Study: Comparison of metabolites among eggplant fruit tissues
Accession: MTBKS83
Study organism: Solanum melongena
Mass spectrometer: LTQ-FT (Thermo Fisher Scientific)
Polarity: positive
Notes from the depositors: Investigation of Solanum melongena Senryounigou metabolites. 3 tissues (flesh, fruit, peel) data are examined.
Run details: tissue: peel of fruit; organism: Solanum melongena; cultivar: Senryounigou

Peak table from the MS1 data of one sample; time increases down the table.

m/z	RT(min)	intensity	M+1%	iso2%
551.341	35.92	6.7e2	-	-
499.327	35.97	2.0e3	-	-
679.422	35.97	1.4e3	-	-
607.266	36.01	1.0e3	-	-
714.456	36.01	8.2e2	-	-
378.056	36.01	6.0e2	-	-
376.019	36.06	1.8e3	-	-
1102.829	36.06	1.1e3	-	-
1103.756	36.06	6.5e2	-	-
357.774	36.06	5.5e2	-	-
541.281	36.10	2.7e3	-	-
236.184	36.10	2.3e3	-	-
1147.759	36.10	1.6e3	-	-
1123.775	36.10	1.4e3	-	-
610.234	36.10	1.1e3	-	-
469.363	36.10	9.3e2	-	-
540.593	36.10	7.9e2	-	-
405.204	36.10	7.0e2	-	-
551.331	36.10	6.8e2	-	-
551.352	36.14	2.7e3	-	-
687.496	36.14	9.2e2	-	-
377.028	36.14	7.1e2	-	-
378.016	36.18	1.9e3	-	-
1120.692	36.18	9.5e2	-	-
1119.778	36.22	1.5e3	-	-
626.279	36.22	1.1e3	-	-
1119.554	36.22	9.7e2	-	-
552.356	36.27	1.1e3	-	-
236.186	36.27	5.8e2	-	-
716.525	36.31	9.7e2	-	-
117.589	36.31	7.9e2	-	-
304.634	36.35	1.8e3	-	-
1102.620	36.35	1.4e3	-	-
1118.848	36.35	8.3e2	-	-
608.392	36.35	7.5e2	-	-
380.012	36.35	4.1e2	-	-
1123.705	36.40	2.3e3	-	-
1119.635	36.40	1.2e3	-	-
714.469	36.40	9.2e2	-	-
1123.765	36.40	9.1e2	-	-
377.034	36.40	7.6e2	-	-
379.045	36.40	6.1e2	-	-
376.001	36.40	5.2e2	-	-
726.507	36.44	1.7e3	-	-
380.027	36.44	9.5e2	-	-
714.441	36.44	6.8e2	-	-
1140.703	36.48	1.2e3	-	-
610.269	36.48	9.4e2	-	-
559.342	36.48	7.6e2	-	-
235.167	36.48	6.5e2	-	-
376.011	36.48	5.2e2	-	-
1140.575	36.53	9.5e2	-	-
559.856	36.53	5.2e2	-	-
236.184	36.57	2.8e3	-	-
518.324	36.57	2.3e3	-	-
304.641	36.57	1.4e3	-	-
715.538	36.57	1.3e3	-	-
696.541	36.57	1.2e3	-	-
702.507	36.61	1.6e3	-	-
188.017	36.61	9.9e2	-	-
763.532	36.61	8.5e2	-	-
810.829	36.61	8.5e2	-	-
541.615	36.61	8.3e2	-	-
235.192	36.61	6.9e2	-	-
540.947	36.66	3.9e3	-	-
599.410	36.66	1.6e3	-	-
680.336	36.66	1.6e3	-	-
470.357	36.66	1.2e3	-	-
380.022	36.66	1.1e3	-	-
810.393	36.66	9.8e2	-	-
1123.596	36.66	9.4e2	-	-
610.248	36.66	6.4e2	-	-
376.019	36.70	1.6e3	-	-
526.314	36.70	1.3e3	-	-
686.484	36.70	1.3e3	-	-
727.511	36.70	1.1e3	-	-
1124.513	36.70	8.4e2	-	-
378.016	36.74	2.5e3	-	-
551.352	36.74	2.5e3	-	-
696.360	36.74	1.9e3	-	-
724.492	36.74	1.7e3	-	-
746.506	36.74	1.6e3	-	-
810.350	36.74	1.1e3	-	-
1125.714	36.74	5.8e2	-	-
679.333	36.79	2.9e3	-	-
541.281	36.79	1.8e3	-	-
611.288	36.79	1.2e3	-	-
309.998	36.79	1.0e3	-	-
540.959	36.79	7.6e2	-	-
1133.834	36.79	7.5e2	-	-
716.542	36.79	7.4e2	-	-
810.893	36.83	1.5e3	-	-
609.229	36.83	1.3e3	-	-
1121.728	36.83	1.2e3	-	-
609.318	36.83	8.4e2	-	-
1120.780	36.88	8.4e2	-	-
379.031	36.88	8.4e2	-	-
810.852	36.88	8.2e2	-	-
540.927	36.88	7.6e2	-	-
707.430	36.88	6.3e2	-	-
